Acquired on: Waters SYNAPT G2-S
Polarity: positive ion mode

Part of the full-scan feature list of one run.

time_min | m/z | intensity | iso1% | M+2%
5.53 | 1169.316 | 6.0e2 | - | -
5.54 | 349.106 | 4.5e2 | - | -
5.54 | 1099.296 | 4.3e2 | - | -
5.54 | 538.148 | 3.7e2 | - | -
5.54 | 1055.277 | 8.7e2 | - | -
5.54 | 836.220 | 6.9e2 | - | -
5.54 | 71.049 | 4.5e2 | - | -
5.54 | 104.999 | 4.2e2 | - | -
5.55 | 983.246 | 3.9e2 | - | -
5.55 | 908.250 | 7.7e2 | - | -
5.55 | 1129.291 | 7.3e2 | - | -
5.55 | 537.154 | 5.6e2 | - | -
5.56 | 687.195 | 4.9e2 | - | -
5.56 | 875.234 | 4.8e2 | - | -
5.56 | 214.249 | 7.2e2 | - | -
5.58 | 1097.300 | 8.6e2 | - | -
5.58 | 799.241 | 5.2e2 | - | -
5.59 | 115.019 | 8.5e2 | - | -
5.59 | 874.236 | 5.5e2 | - | -
5.59 | 1056.282 | 8.6e2 | - | -
5.59 | 1128.293 | 7.1e2 | - | -
5.59 | 687.181 | 5.9e2 | 67 | -
5.59 | 951.256 | 5.2e2 | - | -
5.59 | 613.169 | 3.7e2 | 36 | -
5.60 | 762.200 | 7.7e2 | - | -
5.63 | 751.220 | 4.3e2 | - | -
5.65 | 230.243 | 4.2e2 | - | -
5.65 | 297.142 | 3.6e2 | - | -
5.65 | 908.247 | 7.9e2 | - | -
5.65 | 361.089 | 5.0e2 | - | -
5.65 | 1171.299 | 3.7e2 | - | -
5.65 | 981.245 | 7.7e2 | - | -
5.66 | 346.172 | 8.7e2 | 26 | -
5.66 | 141.035 | 6.2e2 | - | -
5.66 | 161.041 | 6.1e2 | - | -
5.66 | 1173.313 | 4.0e2 | 38 | -
5.66 | 103.019 | 4.8e2 | - | -
5.66 | 455.108 | 4.4e2 | - | -
5.66 | 800.224 | 3.9e2 | - | -
5.67 | 279.131 | 4.3e2 | - | -
5.67 | 113.003 | 5.0e2 | - | -
5.67 | 1130.279 | 3.7e2 | - | -
5.67 | 947.281 | 3.6e2 | - | -
5.70 | 983.269 | 4.9e2 | - | -
5.70 | 98.974 | 5.5e2 | - | -
5.70 | 242.280 | 4.0e2 | - | -
5.71 | 875.257 | 5.8e2 | - | -
5.71 | 163.039 | 4.4e2 | - | -
5.71 | 237.017 | 4.1e2 | - | -
5.71 | 1056.284 | 5.0e2 | - | -
5.72 | 1171.313 | 6.0e2 | 71 | -
5.72 | 550.615 | 4.8e2 | - | -
5.72 | 237.055 | 4.3e2 | - | -
5.72 | 1096.308 | 6.4e2 | - | -
5.72 | 710.194 | 5.0e2 | - | -
5.72 | 612.177 | 4.4e2 | - | -
5.73 | 411.102 | 3.8e2 | - | -
5.73 | 984.261 | 4.2e2 | - | -
5.73 | 71.048 | 4.1e2 | - | -
5.75 | 284.325 | 7.2e2 | - | -
5.75 | 459.471 | 3.9e2 | - | -
5.75 | 799.236 | 7.0e2 | - | -
5.75 | 349.105 | 5.0e2 | 28 | -
5.76 | 253.028 | 4.3e2 | - | -
5.76 | 802.228 | 3.8e2 | - | -
5.76 | 836.219 | 5.3e2 | - | -
5.76 | 981.245 | 4.8e2 | - | -
5.76 | 1129.288 | 4.7e2 | - | -
5.77 | 1171.325 | 4.5e2 | - | -
5.77 | 455.111 | 4.2e2 | - | -
5.77 | 876.246 | 6.7e2 | - | -
5.77 | 1098.297 | 5.3e2 | - | -
5.77 | 1058.271 | 3.8e2 | - | -
5.77 | 1131.289 | 4.5e2 | - | -
5.78 | 1096.297 | 8.3e2 | - | -
5.78 | 1170.317 | 6.2e2 | - | -
5.78 | 948.277 | 7.3e2 | - | -
5.78 | 876.255 | 4.1e2 | - | -
5.78 | 81.069 | 4.0e2 | - | -
5.80 | 515.528 | 6.2e2 | - | -
5.80 | 129.035 | 5.3e2 | - | -
5.80 | 907.249 | 7.8e2 | - | -
5.80 | 537.156 | 5.6e2 | - | -
5.80 | 411.104 | 5.0e2 | - | -
5.81 | 265.045 | 7.0e2 | - | -
5.81 | 119.014 | 7.0e2 | - | -
5.81 | 951.262 | 4.2e2 | - | -
5.81 | 1098.310 | 4.0e2 | - | -
5.81 | 163.040 | 4.7e2 | - | -
5.82 | 1096.300 | 6.4e2 | - | -
5.88 | 949.269 | 8.5e2 | - | -
5.88 | 751.217 | 4.8e2 | - | -
5.89 | 799.230 | 8.2e2 | - | -
5.89 | 104.999 | 4.5e2 | - | -
5.89 | 427.075 | 3.7e2 | - | -
5.89 | 107.014 | 5.3e2 | - | -
5.89 | 1023.296 | 4.2e2 | - | -
5.90 | 801.228 | 5.1e2 | - | -
5.91 | 908.250 | 6.9e2 | - | -
5.91 | 874.237 | 5.5e2 | - | -
